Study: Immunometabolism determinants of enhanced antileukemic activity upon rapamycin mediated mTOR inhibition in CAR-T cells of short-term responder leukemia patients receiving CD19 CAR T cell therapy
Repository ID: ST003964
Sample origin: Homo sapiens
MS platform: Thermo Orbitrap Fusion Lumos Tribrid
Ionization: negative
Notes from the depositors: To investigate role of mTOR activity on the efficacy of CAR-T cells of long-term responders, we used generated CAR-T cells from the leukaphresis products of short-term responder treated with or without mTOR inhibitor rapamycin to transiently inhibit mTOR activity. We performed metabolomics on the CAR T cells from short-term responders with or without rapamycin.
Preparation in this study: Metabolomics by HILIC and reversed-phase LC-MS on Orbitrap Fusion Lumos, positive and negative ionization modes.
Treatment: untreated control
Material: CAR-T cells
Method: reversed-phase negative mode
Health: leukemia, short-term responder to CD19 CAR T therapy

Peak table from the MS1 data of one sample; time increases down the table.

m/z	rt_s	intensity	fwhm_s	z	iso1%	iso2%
553.031	919	1.9e5	7	-	-	-
467.374	919	1.9e5	4	-	-	-
275.012	919	1.8e5	6	-	-	-
306.982	919	1.8e5	12	-	-	-
297.017	919	1.8e5	10	-	-	-
409.333	919	5.8e5	6	-	-	-
581.044	919	1.9e5	4	-	-	-
589.012	920	1.8e5	6	-	-	-
411.348	920	2.2e5	5	-	-	-
262.976	921	4.0e5	41	-	-	-
593.006	921	2.0e5	8	-	-	-
341.022	921	2.0e5	14	-	-	-
224.998	921	1.9e5	10	-	-	-
397.332	922	3.2e5	12	-	-	-
166.993	922	3.0e5	185	-	-	-
613.012	922	2.4e5	11	-	-	-
526.996	922	2.3e5	12	-	-	-
637.011	923	2.8e5	20	-	-	-
747.043	923	2.2e5	6	-	-	-
495.046	923	2.1e5	6	-	-	-
601.030	923	5.2e5	113	-	-	-
470.989	923	2.4e5	3	-	-	-
242.987	924	5.0e5	167	-	-	-
313.079	924	3.2e5	6	-	-	-
675.046	924	2.8e5	9	-	-	-
579.008	924	2.3e5	11	-	-	-
343.140	924	1.8e5	6	-	-	-
239.060	925	5.3e5	9	-	-	-
369.193	925	2.8e5	55	-	-	-
503.034	925	2.2e5	3	-	-	-
243.160	925	2.2e5	9	-	-	-
327.025	925	2.2e5	6	-	-	-
404.981	925	1.9e5	5	-	-	-
591.048	925	1.8e5	4	-	-	-
625.050	925	2.6e5	12	-	-	-
516.993	925	2.6e5	38	-	-	-
540.992	925	2.1e5	8	-	-	-
271.119	925	1.9e5	4	-	-	-
647.051	926	2.6e5	31	-	-	-
361.030	926	1.6e5	4	-	-	-
743.033	926	2.5e5	24	-	-	-
285.207	926	2.4e5	15	-	-	-
407.033	926	1.9e5	5	-	-	-
575.053	927	2.2e5	5	-	-	-
259.119	928	3.3e5	145	-	-	-
309.016	928	2.1e5	12	-	-	-
665.042	928	3.3e5	73	-	-	-
605.026	928	2.4e5	12	-	-	-
679.057	928	2.2e5	22	-	-	-
669.017	929	2.7e5	6	-	-	-
200.998	929	2.4e5	38	-	-	-
271.228	929	2.3e5	8	-	-	-
224.998	929	2.3e5	8	-	-	-
275.013	929	2.1e5	6	-	-	-
423.027	929	2.1e5	16	-	-	-
173.082	930	2.3e5	69	-	-	-
297.017	930	2.1e5	13	-	-	-
597.055	930	2.0e5	11	-	-	-
467.374	931	3.2e5	12	-	-	-
327.025	931	2.0e5	4	-	-	-
571.022	931	2.6e5	33	-	-	-
426.984	932	2.0e5	20	-	-	-
319.039	932	2.0e5	5	-	-	-
414.984	934	2.2e5	18	-	-	-
171.007	934	2.3e5	37	-	-	-
128.929	934	2.0e5	14	-	-	-
525.056	935	2.5e5	22	-	-	-
277.010	935	2.5e5	60	-	-	-
494.990	935	2.1e5	13	-	-	-
507.478	935	6.3e5	10	-	-	-
441.037	935	2.6e5	23	-	-	-
729.052	935	2.4e5	9	-	-	-
609.017	935	2.4e5	14	-	-	-
593.025	936	2.4e5	8	-	-	-
459.047	936	1.8e5	5	-	-	-
149.003	936	1.8e5	5	-	-	-
307.019	937	2.9e5	109	-	-	-
508.481	937	2.4e5	6	-	-	-
635.016	937	2.1e5	5	-	-	-
224.998	937	1.9e5	5	-	-	-
315.027	937	2.0e5	9	-	-	-
159.066	938	6.4e5	156	-	-	-
643.040	938	4.1e5	93	-	-	-
197.003	938	3.2e5	100	-	-	-
212.998	938	3.2e5	91	-	-	-
537.038	938	3.0e5	14	-	-	-
587.036	938	3.0e5	10	-	-	-
613.031	938	2.6e5	5	-	-	-
484.986	938	2.5e5	3	-	-	-
675.046	938	2.5e5	15	-	-	-
607.022	938	2.5e5	54	-	-	-
603.009	938	2.4e5	15	-	-	-
427.040	938	2.2e5	15	-	-	-
343.140	938	2.1e5	9	-	-	-
187.098	938	2.1e5	4	-	-	-
131.035	939	4.1e5	117	-	-	-
134.865	939	2.8e5	31	-	-	-
575.035	939	2.5e5	11	-	-	-
165.019	939	2.4e5	9	-	-	-
114.934	939	6.6e5	189	-	-	-
